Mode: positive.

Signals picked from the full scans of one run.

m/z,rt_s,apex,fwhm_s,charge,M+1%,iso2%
271.151,490,2.8e3,5,-,-,-
158.153,490,4.0e3,56,-,-,-
218.148,490,3.5e3,2,-,-,-
230.141,491,2.7e3,7,-,-,-
136.021,491,5.9e3,162,-,-,-
548.398,491,3.1e3,6,-,-,-
762.590,491,2.1e4,10,-,-,-
199.187,491,8.7e3,104,-,-,-
220.026,491,4.4e3,1,-,-,-
236.070,491,6.7e3,9,-,-,-
792.579,491,6.3e3,3,-,-,-
612.434,491,6.1e3,5,1,37,-
747.601,491,4.9e3,15,-,-,-
365.301,491,3.4e3,4,-,-,-
590.452,492,1.1e4,4,1,34,-
512.500,492,6.9e3,5,1,33,-
719.627,492,5.1e3,4,1,49,-
471.331,492,3.6e3,7,-,-,-
339.342,492,3.5e3,8,-,-,-
354.284,492,7.1e3,34,-,-,-
142.991,492,2.9e3,3,-,-,-
792.563,493,5.0e3,4,-,-,-
400.304,493,3.9e3,59,-,-,-
421.231,493,3.8e3,17,-,-,-
383.203,493,1.0e4,22,-,-,-
365.195,493,4.2e3,2,-,-,-
291.265,493,3.0e3,2,-,-,-
473.300,494,1.7e4,2,1,23,-
451.316,494,1.3e4,3,1,25,-
494.563,494,9.2e3,4,1,36,-
445.335,494,4.0e3,36,-,-,-
343.791,494,2.7e3,3,-,-,-
814.633,494,2.7e3,10,-,-,-
889.529,494,3.3e3,3,-,-,-
189.113,495,3.8e3,52,-,-,-
560.414,495,3.2e3,3,-,-,-
872.540,495,3.0e3,7,1,48,-
835.605,495,3.6e3,3,-,-,-
548.380,495,3.2e3,4,1,38,-
230.138,495,2.9e3,3,-,-,-
341.304,496,3.5e3,3,-,-,-
217.104,496,7.3e3,9,-,-,-
359.240,496,6.8e3,68,-,-,-
516.384,496,3.9e3,18,1,39,-
218.151,496,3.4e3,3,-,-,-
163.097,497,3.3e3,27,-,-,-
610.574,497,4.1e3,3,1,41,-
336.325,498,1.1e4,3,1,22,-
280.095,498,3.5e3,3,-,-,-
731.540,498,2.7e3,11,-,-,-
568.428,498,5.7e3,3,1,41,-
560.412,498,3.0e3,6,-,-,-
229.139,498,8.9e3,44,-,-,-
162.102,498,3.3e3,156,-,-,-
166.105,499,6.5e3,18,-,-,-
745.567,499,3.1e3,3,-,-,-
236.070,499,6.4e3,7,-,-,-
148.086,499,5.4e3,71,-,-,-
767.566,500,3.7e3,8,-,-,-
217.104,500,7.2e3,11,-,-,-
247.167,501,4.2e3,11,-,-,-
164.117,501,2.7e3,33,-,-,-
236.073,501,6.6e3,3,-,-,-
372.290,501,5.6e3,4,1,23,13
230.141,501,2.9e3,6,-,-,-
762.595,501,1.3e4,1,-,-,-
215.092,501,3.6e3,39,-,-,-
357.137,502,7.3e3,74,-,-,-
429.314,502,3.2e3,2,-,-,-
312.089,502,5.1e3,4,-,-,-
429.323,502,2.8e3,4,-,-,-
747.592,502,2.7e3,3,-,-,-
341.303,502,1.6e4,3,-,-,-
669.419,502,4.2e3,3,-,-,-
685.433,503,7.1e3,9,-,-,-
247.163,503,3.9e3,2,-,-,-
633.152,503,2.7e3,3,1,65,55
280.095,504,3.1e3,6,-,-,-
220.023,504,5.0e3,18,-,-,-
833.579,504,2.8e3,6,-,-,-
166.102,505,5.9e3,2,-,-,-
299.137,505,6.6e3,3,-,-,-
709.504,505,4.6e3,15,-,-,-
585.270,505,3.0e3,3,-,-,-
218.151,505,3.0e3,7,-,-,-
584.261,506,4.4e3,3,-,-,-
522.596,506,1.2e4,4,1,37,7
229.142,506,8.5e3,4,-,-,-
261.130,506,7.3e3,27,1,9,-
744.565,506,6.2e3,8,-,-,-
686.438,506,3.4e3,10,1,23,-
768.571,506,3.1e3,2,-,-,-
149.081,506,5.1e3,52,-,-,-
538.342,506,4.0e3,18,-,-,-
820.607,506,2.8e3,3,-,-,-
663.453,507,1.4e4,12,-,-,-
708.501,507,1.0e4,15,-,-,-
776.580,507,5.1e3,3,-,-,-
230.141,507,2.8e3,6,-,-,-
428.334,507,3.5e3,12,-,-,-
166.105,507,6.1e3,7,-,-,-
166.102,508,5.7e3,3,-,-,-
737.511,508,4.5e3,3,1,48,13
428.330,508,3.4e3,2,-,-,-
768.581,508,2.8e3,7,-,-,-
688.533,509,1.6e4,4,-,-,-
693.490,509,8.2e3,4,1,37,12
644.509,510,1.8e4,4,1,39,9
649.466,510,1.4e4,4,1,34,-
332.335,510,1.7e4,2,-,-,-
312.330,510,1.0e4,2,-,-,-
241.885,510,9.4e3,3,-,-,-
167.993,510,7.4e3,2,-,-,-
132.054,510,5.3e3,1,-,-,-
166.988,510,2.8e3,2,-,-,-
236.070,511,6.7e3,10,-,-,-
471.332,511,3.9e3,18,-,-,-
600.482,511,1.9e4,4,-,-,-
556.455,511,1.6e4,4,1,31,7
247.167,511,4.3e3,11,-,-,-
584.487,511,4.1e3,4,1,45,-
517.386,511,1.8e4,4,1,29,6
473.359,511,5.9e3,4,1,36,-
512.429,511,5.4e3,4,1,30,-
540.461,511,3.9e3,4,1,30,-
230.141,511,2.9e3,8,-,-,-
166.101,512,5.6e3,3,-,-,-
230.138,512,2.8e3,2,-,-,-
103.955,513,1.6e4,182,-,-,-
665.465,513,2.7e3,3,-,-,-
217.104,514,7.2e3,21,-,-,-
105.954,515,7.8e3,167,-,-,-
429.239,515,4.7e3,4,-,-,-
413.470,515,1.1e4,2,-,-,-
149.022,515,1.0e4,5,-,-,-
261.133,515,6.9e3,3,-,-,-
236.070,515,5.7e3,11,-,-,-
220.023,515,5.5e3,5,-,-,-
121.027,515,2.9e3,5,-,-,-
110.071,516,5.6e3,165,-,-,-
167.032,516,3.3e3,5,-,-,-
393.295,516,3.5e3,3,-,-,-
248.055,516,4.4e3,30,-,-,-
247.163,516,3.6e3,2,-,-,-
234.040,518,2.0e4,151,-,-,-
158.153,518,2.8e3,42,-,-,-
425.213,519,8.1e3,63,1,26,-
220.023,519,6.0e3,29,-,-,-
401.338,519,4.7e3,3,-,-,-
218.151,519,2.8e3,15,-,-,-
166.106,519,5.8e3,7,-,-,-
811.600,519,4.1e3,6,-,-,-
550.626,519,7.7e3,4,1,41,8
235.043,519,2.9e3,14,-,-,-
778.533,519,2.6e3,10,1,30,-
728.517,520,4.4e3,5,1,38,-
305.157,520,4.3e3,60,-,-,-
768.584,520,3.1e3,2,1,33,-
306.131,520,2.7e3,25,-,-,-
459.299,520,7.2e3,3,-,-,-
383.201,520,3.8e3,11,-,-,-
669.416,520,3.6e3,20,-,-,-
403.239,520,3.1e3,3,1,31,-
247.163,520,3.0e3,2,-,-,-
481.281,520,2.9e3,3,-,-,-
189.115,520,2.7e3,3,-,-,-
669.424,521,2.8e3,2,-,-,-
706.539,521,4.9e3,4,-,-,-
149.082,521,4.5e3,108,-,-,-
450.286,522,2.9e3,4,-,-,-
247.167,522,2.7e3,10,-,-,-
146.980,524,1.2e4,137,-,-,-
217.107,524,5.8e3,4,-,-,-
706.533,525,4.3e3,7,-,-,-
321.314,525,6.9e3,3,1,25,-
804.547,526,3.4e3,7,-,-,-
229.139,526,6.0e3,20,-,-,-
706.540,527,3.4e3,6,-,-,-
236.070,527,4.1e3,6,-,-,-
166.097,528,4.6e3,3,-,-,-
312.326,530,8.6e3,4,1,22,-
166.103,531,5.0e3,3,-,-,-
441.297,531,3.4e3,7,1,29,-
561.501,532,2.7e3,7,-,-,-
520.508,533,1.6e4,8,1,39,-
560.498,533,6.9e3,7,-,-,-
217.107,534,5.4e3,4,-,-,-
166.105,536,4.9e3,2,-,-,-
166.101,538,4.6e3,3,-,-,-
332.333,540,1.6e4,2,-,-,-
312.328,540,1.2e4,2,-,-,-
167.995,540,8.5e3,2,-,-,-
280.096,540,5.6e3,2,-,-,-
382.315,540,4.7e3,2,-,-,-
264.269,540,3.6e3,2,-,-,-
339.346,540,2.7e3,3,-,-,-
376.198,540,2.7e3,2,-,-,-
732.551,541,1.2e4,13,1,44,-
706.533,541,3.1e3,21,-,-,-
149.931,541,1.6e4,73,-,-,-
229.142,541,5.0e3,10,-,-,-
188.957,541,2.8e3,18,-,-,-
236.070,542,3.6e3,10,-,-,-
733.556,545,3.8e3,6,-,-,-
236.070,546,3.5e3,6,-,-,-
229.139,549,4.8e3,5,-,-,-
787.600,552,3.0e3,15,-,-,-
147.931,554,1.6e4,68,-,-,-
785.586,554,3.7e3,19,-,-,-
229.139,555,4.6e3,6,-,-,-
220.023,556,4.8e3,11,1,18,-
190.957,557,2.8e3,63,-,-,-
137.107,558,3.6e3,83,-,-,-
229.142,560,5.3e3,4,-,-,-
784.587,560,6.8e3,2,-,-,-
236.070,561,4.0e3,3,-,-,-
139.988,563,5.4e3,28,-,-,-
784.578,564,6.6e3,21,-,-,-
808.583,564,3.2e3,3,-,-,-
229.139,564,5.6e3,8,-,-,-
248.055,565,3.2e3,4,-,-,-
236.070,566,3.8e3,2,-,-,-
429.372,567,4.5e3,3,1,28,-
393.211,570,9.6e3,2,-,-,-
167.993,570,6.6e3,1,-,-,-
316.931,570,6.5e3,2,-,-,-
122.096,570,3.3e3,3,-,-,-
125.084,571,2.1e4,163,-,-,-
123.091,571,1.2e4,163,-,-,-
109.075,571,5.3e3,164,-,-,-
359.241,571,4.5e3,27,1,22,-
450.292,571,3.3e3,11,-,-,-
188.957,571,2.9e3,43,-,-,-
754.531,571,2.7e3,19,1,38,-
279.092,571,7.8e3,53,-,-,-
261.130,571,7.0e3,52,-,-,-
166.104,571,5.8e3,33,-,-,-
229.142,571,7.5e3,3,-,-,-
199.188,571,3.8e3,43,-,-,-
361.233,572,3.0e3,32,-,-,-
189.113,572,2.8e3,43,-,-,-
139.097,572,2.6e3,82,-,-,-
138.102,572,6.3e3,137,-,-,-
220.023,573,5.0e3,13,-,-,-
569.381,573,4.7e3,5,1,40,-
444.330,573,2.6e3,11,-,-,-
488.362,574,3.8e3,3,-,-,-
220.026,575,4.7e3,7,-,-,-
137.107,576,4.0e3,28,-,-,-
166.105,576,6.1e3,26,-,-,-
620.435,577,3.2e3,80,-,-,-
163.097,577,3.0e3,38,-,-,-
102.091,578,4.7e3,51,-,-,-
236.070,579,4.4e3,10,-,-,-
229.142,579,6.6e3,3,-,-,-
220.023,579,4.6e3,15,-,-,-
229.139,583,6.6e3,8,-,-,-
429.372,584,4.7e3,6,-,-,-
787.602,585,3.0e3,20,-,-,-
248.059,586,3.1e3,3,-,-,-
444.330,586,2.6e3,19,-,-,-
229.139,588,5.9e3,4,-,-,-
787.594,588,3.1e3,3,-,-,-
809.578,589,2.7e3,7,-,-,-
885.605,590,3.1e3,7,-,-,-
520.507,591,2.9e3,10,-,-,-
185.111,591,4.8e3,3,-,-,-
787.605,592,2.9e3,11,-,-,-
884.600,592,6.1e3,8,-,-,-
416.363,593,2.9e3,5,1,39,-
236.070,594,4.1e3,2,-,-,-
738.544,595,7.7e3,4,1,36,14
229.139,597,6.2e3,7,-,-,-
236.070,598,4.3e3,2,1,17,-
338.345,600,1.3e4,2,-,-,-
141.000,600,8.8e3,2,-,-,-
310.311,600,7.9e3,3,-,-,-
167.994,600,7.0e3,2,-,-,-
316.929,600,6.6e3,3,-,-,-
359.240,601,4.3e3,16,1,23,-
217.104,601,8.8e3,62,-,-,-
532.384,601,5.5e3,42,1,30,-
576.409,601,4.5e3,34,1,38,-
625.390,601,3.0e3,33,-,-,-
494.317,601,2.7e3,19,-,-,-
488.357,601,4.2e3,33,-,-,-
220.026,602,5.0e3,19,-,-,-
220.023,602,5.0e3,6,1,15,-
385.346,604,2.7e3,4,1,31,-
405.259,605,8.1e3,38,-,-,-
722.549,606,4.3e3,6,1,39,-
261.130,606,7.5e3,6,1,12,-
788.615,606,3.0e3,63,-,-,-
279.096,607,6.5e3,3,-,-,-
450.296,607,2.7e3,2,-,-,-
518.493,608,6.5e3,5,1,37,-
558.484,609,7.6e3,5,1,37,-
492.479,609,5.2e3,3,1,40,9
787.599,609,3.2e3,10,-,-,-
236.073,610,5.2e3,3,-,-,-
361.233,610,3.3e3,8,-,-,-
248.055,610,3.3e3,43,-,-,-
413.270,610,2.9e3,4,-,-,-
361.241,612,2.8e3,5,1,26,-
445.369,612,2.7e3,5,1,40,-
444.330,612,2.6e3,22,-,-,-
445.364,613,2.9e3,3,-,-,-
137.108,613,3.8e3,28,-,-,-
450.289,613,2.6e3,5,-,-,-
97.076,613,4.5e3,108,-,-,-
261.130,614,8.0e3,9,1,14,-
111.091,614,8.5e3,134,-,-,-
229.139,615,7.2e3,19,-,-,-
220.023,615,4.4e3,4,-,-,-
361.234,615,2.7e3,5,1,30,-
136.024,618,4.0e3,6,-,-,-
102.128,620,7.5e3,47,-,-,-
236.073,621,5.5e3,13,1,17,-
229.142,623,6.8e3,4,-,-,-
217.107,623,7.4e3,5,-,-,-
185.115,623,6.6e3,58,1,11,-
220.023,623,4.1e3,3,-,-,-
236.070,624,5.7e3,7,-,-,-
279.092,625,6.5e3,8,-,-,-
279.096,625,6.4e3,3,-,-,-
248.059,626,3.1e3,3,-,-,-
199.188,626,3.1e3,13,-,-,-
220.026,628,5.4e3,7,-,-,-
248.055,628,3.3e3,8,-,-,-
234.040,629,1.5e4,5,1,18,-
538.342,629,4.1e3,5,-,-,-
807.563,629,3.1e3,3,-,-,-
312.155,629,2.8e3,2,-,-,-
510.281,630,1.1e4,3,-,-,-
141.000,630,1.0e4,1,-,-,-
100.112,630,4.0e3,2,-,-,-
746.600,631,2.7e3,4,-,-,-
741.558,632,2.7e3,7,-,-,-
724.568,632,1.5e4,6,-,-,-
677.504,633,5.4e3,5,-,-,-
882.486,633,2.8e3,4,1,53,-
312.152,633,2.6e3,2,-,-,-
663.493,634,1.4e4,6,1,43,11
437.196,634,6.8e3,4,1,24,-
588.537,634,3.3e3,4,1,51,-
220.023,634,2.8e3,4,-,-,-
198.185,634,2.1e4,4,1,14,-
534.484,634,1.3e4,3,1,32,-
102.128,634,1.3e4,5,1,9,-
194.154,634,5.1e3,3,-,-,-
338.340,634,3.4e3,3,-,-,-
588.528,634,3.2e3,3,-,-,-
637.475,634,3.0e3,3,1,43,-
236.073,634,1.7e4,4,-,-,-
166.107,634,8.0e3,6,-,-,-
326.875,634,5.9e3,3,-,-,-
337.105,634,3.1e3,3,-,-,-
149.932,635,1.2e4,2,-,-,-
447.906,635,3.9e3,3,-,-,-
243.941,635,3.1e3,3,-,-,-
62.931,635,3.0e3,1,-,-,-
177.114,635,2.9e3,6,-,-,-
125.087,635,1.9e4,5,-,-,-
361.234,635,1.8e4,2,-,-,-
106.059,635,1.4e4,1,-,-,-
359.240,635,1.4e4,2,1,17,-
713.443,635,1.1e4,2,1,32,-
148.087,635,1.1e4,2,-,-,-
217.104,635,1.0e4,3,-,-,-
185.114,635,8.7e3,3,-,-,-
121.966,635,8.7e3,2,-,-,-
301.075,635,7.3e3,3,-,-,-
425.214,635,6.3e3,2,1,24,-
150.103,635,5.5e3,6,-,-,-
189.114,635,5.3e3,3,-,-,-
441.297,635,5.3e3,2,-,-,-
689.508,635,3.8e3,2,-,-,-
190.107,635,3.3e3,3,-,-,-
191.129,635,3.0e3,2,-,-,-
561.413,635,2.8e3,3,-,-,-
455.313,635,2.8e3,3,-,-,-
649.466,635,2.7e3,3,-,-,-
110.072,635,6.8e3,3,-,-,-
576.408,635,6.1e3,2,-,-,-
532.385,635,5.7e3,2,-,-,-
207.125,635,4.2e3,2,-,-,-
488.358,635,3.3e3,3,-,-,-
90.978,635,3.1e3,2,-,-,-
610.185,635,3.0e3,2,-,-,-
666.483,636,1.8e4,1,-,-,-
802.537,636,1.8e4,2,-,-,-
902.586,636,1.6e4,1,-,-,-
922.552,636,1.2e4,1,-,-,-
437.238,636,1.1e4,2,-,-,-
721.472,636,1.4e4,1,-,-,-
738.519,636,1.1e4,2,-,-,-
858.590,636,1.0e4,2,-,-,-
818.599,636,9.4e3,2,-,-,-
500.271,636,4.3e3,1,-,-,-
494.808,636,2.1e4,2,-,-,-
